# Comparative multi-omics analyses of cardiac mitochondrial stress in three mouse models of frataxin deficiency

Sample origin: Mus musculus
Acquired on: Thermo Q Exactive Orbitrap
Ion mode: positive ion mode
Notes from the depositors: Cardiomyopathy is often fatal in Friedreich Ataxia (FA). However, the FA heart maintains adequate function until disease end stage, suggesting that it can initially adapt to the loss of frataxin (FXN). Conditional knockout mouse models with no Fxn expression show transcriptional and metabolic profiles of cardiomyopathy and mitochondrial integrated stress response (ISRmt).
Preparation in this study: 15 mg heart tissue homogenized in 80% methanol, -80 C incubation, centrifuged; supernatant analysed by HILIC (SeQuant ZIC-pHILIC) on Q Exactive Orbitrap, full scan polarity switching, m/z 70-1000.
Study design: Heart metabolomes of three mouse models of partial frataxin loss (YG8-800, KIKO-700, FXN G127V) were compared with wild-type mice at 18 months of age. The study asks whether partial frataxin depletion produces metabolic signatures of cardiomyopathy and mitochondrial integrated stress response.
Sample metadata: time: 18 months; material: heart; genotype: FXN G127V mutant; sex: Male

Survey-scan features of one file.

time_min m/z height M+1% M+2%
2.99 402.285 1.4e5 18 -
2.99 462.267 1.2e5 31 -
2.99 497.305 1.2e5 37 -
2.99 404.301 1.2e5 - -
2.99 346.259 9.3e4 - -
2.99 248.164 8.3e4 - -
2.99 342.239 5.5e4 - -
2.99 206.140 5.1e4 - -
2.99 344.243 4.8e4 - -
2.99 561.357 4.3e4 - -
3.01 560.263 2.1e5 29 -
3.01 274.184 1.0e5 - -
3.01 230.175 8.3e4 - -
3.01 328.212 6.0e4 - -
3.01 284.186 6.0e4 - -
3.01 212.164 5.1e4 - -
3.01 265.139 3.9e4 - -
3.01 225.133 2.6e4 - -
3.03 155.118 8.7e4 - -
3.03 490.286 3.9e4 - -
3.03 183.113 2.4e4 - -
3.06 272.186 5.6e4 - -
3.06 374.254 4.9e4 - -
3.06 202.108 2.7e4 - -
3.08 645.240 3.0e4 - -
3.10 162.112 1.0e5 - -
3.10 234.149 2.7e4 - -
3.12 618.222 2.2e4 - -
3.17 188.074 3.3e4 - -
3.21 157.097 3.8e4 - -
3.23 172.133 2.2e4 - -
3.25 124.052 4.9e4 - -
3.25 211.119 3.4e4 - -
3.30 87.092 3.2e4 - -
3.32 250.217 2.3e4 - -
3.34 123.061 5.0e4 - -
3.34 220.170 3.4e4 - -
3.34 123.048 2.5e4 - -
3.36 338.051 2.0e5 - -
3.36 340.047 2.5e4 - -
